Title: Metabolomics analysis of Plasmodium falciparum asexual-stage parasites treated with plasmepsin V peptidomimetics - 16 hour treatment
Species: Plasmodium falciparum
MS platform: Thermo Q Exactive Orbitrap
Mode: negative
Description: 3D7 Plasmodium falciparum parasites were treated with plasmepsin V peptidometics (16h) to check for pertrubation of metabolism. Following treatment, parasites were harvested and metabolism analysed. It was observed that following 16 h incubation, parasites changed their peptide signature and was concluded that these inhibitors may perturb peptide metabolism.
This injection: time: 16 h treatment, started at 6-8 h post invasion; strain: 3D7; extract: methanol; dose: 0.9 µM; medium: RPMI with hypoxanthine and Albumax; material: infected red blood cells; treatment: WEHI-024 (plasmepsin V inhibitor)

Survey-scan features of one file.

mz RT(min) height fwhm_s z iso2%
100.986 2.59 7.1e6 123 - -
100.986 2.65 6.9e6 8 - -
145.984 3.30 4.6e5 123 - -
515.332 3.54 3.3e5 13 - -
769.504 3.57 3.2e5 12 - -
917.500 3.58 6.3e5 16 - -
771.520 3.58 5.9e5 13 - -
745.503 3.58 4.4e5 13 - -
795.520 3.58 3.7e5 10 - -
536.883 3.58 3.5e5 8 2 -
747.520 3.60 1.5e6 15 - -
773.537 3.60 1.2e6 14 - -
740.500 3.60 9.6e5 11 - -
524.378 3.60 4.3e5 15 2 -
90.058 3.61 7.3e5 6 - -
940.495 3.61 4.9e5 15 - -
393.263 3.61 4.3e5 11 - -
416.761 3.63 3.2e6 12 2 -
723.499 3.63 1.9e6 14 1 27
859.534 3.63 1.2e6 14 1 -
824.547 3.63 9.3e5 12 1 13
775.550 3.63 8.2e5 26 - -
830.499 3.63 7.8e5 15 1 -
360.237 3.63 7.7e5 9 1 -
346.222 3.63 6.7e5 11 2 -
854.497 3.63 5.5e5 13 - -
938.477 3.63 5.1e5 14 - -
715.475 3.63 3.6e5 7 - -
347.229 3.63 3.5e5 9 - -
714.478 3.63 3.3e5 10 - -
758.500 3.63 3.2e5 11 - -
92.504 3.63 3.2e5 15 - -
453.335 3.63 3.0e5 14 - -
90.284 3.63 2.9e5 8 - -
836.546 3.64 9.3e6 13 1 -
832.513 3.64 6.3e6 15 1 -
885.553 3.64 4.0e6 12 1 -
673.483 3.64 3.1e6 13 1 -
465.305 3.64 2.3e6 14 - -
695.468 3.64 2.0e6 14 1 -
699.498 3.64 1.4e6 15 - -
697.482 3.64 1.3e6 13 1 -
916.496 3.64 1.1e6 17 - -
403.754 3.64 9.7e5 10 2 -
806.500 3.64 9.3e5 14 1 -
523.876 3.64 8.5e5 15 - -
772.528 3.64 4.5e5 27 - -
888.568 3.64 4.1e5 10 - -
820.555 3.64 3.1e5 5 - -
810.531 3.66 5.2e7 13 1 18
834.531 3.66 1.6e7 13 1 -
404.761 3.66 1.1e7 12 2 -
838.562 3.66 5.7e6 13 1 13
808.516 3.66 5.3e6 13 1 -
90.061 3.66 2.7e6 13 - -
671.467 3.66 2.6e6 14 1 -
393.769 3.66 1.9e6 10 2 -
856.514 3.66 1.8e6 15 - -
782.500 3.66 1.5e6 14 1 -
90.173 3.66 1.3e6 12 - -
418.776 3.66 1.2e6 11 2 -
90.058 3.66 7.7e5 5 - -
392.761 3.66 6.8e5 12 - -
855.502 3.66 5.1e5 12 - -
92.840 3.66 4.6e5 11 - -
90.170 3.66 3.9e5 12 - -
645.453 3.66 3.4e5 8 - -
788.547 3.67 8.6e6 12 1 14
786.532 3.67 3.9e6 13 1 -
760.517 3.67 2.0e6 12 1 -
417.768 3.67 1.9e6 13 2 -
861.552 3.67 1.4e6 12 1 -
701.514 3.67 1.0e6 12 1 -
713.476 3.67 9.4e5 21 - -
883.537 3.67 8.3e5 11 1 -
92.728 3.67 7.8e5 13 - -
721.482 3.67 5.9e5 16 1 -
87.619 3.67 4.2e5 13 - -
797.532 3.67 3.6e5 12 - -
90.285 3.67 3.4e5 6 - -
911.567 3.67 3.3e5 11 1 -
796.521 3.67 3.2e5 10 - -
857.520 3.69 2.6e6 12 1 -
339.200 3.69 1.1e6 13 1 -
719.468 3.69 5.2e5 13 - -
647.467 3.69 4.1e5 15 - -
92.952 3.69 3.8e5 13 - -
894.507 3.69 3.3e5 7 - -
863.568 3.70 1.4e6 12 1 21
784.515 3.70 1.1e6 14 1 -
814.552 3.70 7.5e5 10 - -
466.308 3.70 7.2e5 13 - -
700.503 3.70 5.5e5 12 - -
360.740 3.70 3.5e5 8 - -
907.535 3.70 3.3e5 14 1 -
265.148 3.72 7.1e6 11 1 -
325.184 3.72 1.8e6 13 1 -
311.169 3.72 1.8e6 14 1 -
774.544 3.72 9.6e5 31 - -
311.296 3.72 9.6e5 16 - -
717.482 3.72 7.3e5 6 - -
297.153 3.72 6.8e5 10 - -
791.551 3.72 4.6e5 8 - -
379.753 3.72 3.9e5 12 - -
164.035 3.72 2.9e5 17 - -
329.249 3.74 4.9e5 16 - -
763.513 3.75 6.6e5 16 - -
305.249 3.77 3.5e5 15 - -
267.144 3.77 3.3e5 7 - -
283.264 3.80 2.8e7 17 1 3
281.249 3.80 8.5e6 17 1 -
279.233 3.80 1.9e6 16 - -
765.526 3.80 8.0e5 24 - -
303.233 3.80 7.0e5 14 - -
749.536 3.80 7.0e5 36 - -
277.217 3.80 5.3e5 15 - -
255.233 3.81 2.2e7 16 - -
644.600 3.81 2.4e6 18 1 -
269.249 3.81 1.6e6 17 - -
762.514 3.81 1.3e6 28 - -
536.505 3.81 1.2e6 20 - -
746.513 3.81 6.3e5 31 - -
618.585 3.81 5.7e5 24 - -
736.488 3.83 4.1e5 26 1 -
777.567 3.83 3.9e5 24 - -
564.537 3.83 3.8e5 19 - -
267.233 3.83 3.3e5 15 - -
778.578 3.84 6.6e5 29 1 -
741.528 3.84 4.2e5 32 - -
256.236 3.86 4.1e6 16 1 -
764.522 3.86 1.6e6 25 - -
748.531 3.86 1.4e6 28 - -
253.217 3.86 7.9e5 17 1 -
280.237 3.86 4.4e5 15 - -
768.552 3.86 3.6e5 20 - -
270.252 3.86 3.2e5 16 - -
277.181 3.86 3.2e5 11 - -
227.202 3.87 1.6e6 14 1 -
751.551 3.87 1.2e6 28 - -
241.217 3.87 8.1e5 16 1 -
776.561 3.87 7.0e5 34 - -
743.545 3.87 3.9e5 29 - -
724.520 3.87 3.2e5 7 - -
646.615 3.89 5.7e6 27 1 19
722.516 3.89 1.2e6 29 - -
537.508 3.89 4.1e5 23 - -
620.600 3.89 3.7e5 32 - -
744.555 3.90 5.3e5 30 1 -
866.559 3.90 4.0e5 26 - -
844.573 3.92 1.2e6 32 - -
714.513 3.92 1.1e6 25 1 -
742.541 3.92 8.7e5 31 - -
848.603 3.92 6.3e5 29 - -
752.559 3.92 5.5e5 27 - -
870.589 3.92 5.1e5 25 1 39
225.185 3.92 3.1e5 18 - -
293.176 3.93 4.2e6 13 1 2
716.526 3.93 2.4e6 32 1 13
738.509 3.93 2.3e6 31 - -
819.561 3.93 1.9e6 29 - -
766.540 3.93 1.5e6 32 1 -
846.588 3.93 1.2e6 29 1 -
794.559 3.93 9.7e5 26 1 15
843.562 3.93 9.4e5 26 - -
820.572 3.95 4.0e6 30 1 17
750.547 3.95 2.6e6 31 - -
199.170 3.96 1.5e6 14 1 -
845.577 3.96 5.4e5 29 - -
902.540 3.96 4.5e5 38 1 -
926.539 3.96 3.7e5 33 - -
849.608 3.98 3.5e5 29 - -
818.558 3.99 3.9e6 29 - -
842.559 3.99 1.6e6 31 - -
868.573 3.99 4.0e5 28 - -
211.171 3.99 3.6e5 14 - -
792.545 4.01 5.3e5 29 - -
904.555 4.03 4.7e5 37 - -
185.155 4.04 3.7e5 14 - -
171.139 4.06 9.1e5 20 - -
336.327 4.07 7.0e5 36 - -
544.268 4.07 3.2e5 14 1 28
183.139 4.09 6.5e5 13 - -
873.674 4.12 9.7e5 51 1 -
205.160 4.12 5.3e5 29 - -
761.548 4.12 3.8e5 27 - -
157.123 4.13 5.1e6 11 1 -
735.531 4.13 4.1e5 26 - -
763.566 4.15 1.9e6 32 - -
764.571 4.24 6.4e5 27 1 -
343.130 4.29 4.5e5 15 - -
612.390 4.30 3.0e5 19 - -
488.359 4.30 2.9e5 18 1 -
486.344 4.32 4.7e5 15 - -
582.342 4.33 1.0e6 17 1 -
208.062 4.35 3.2e6 10 1 1
164.072 4.35 4.3e5 11 - -
584.357 4.37 2.6e6 18 1 7
224.093 4.37 1.6e6 11 1 -
500.278 4.37 7.7e5 16 - -
284.114 4.37 6.6e5 9 1 -
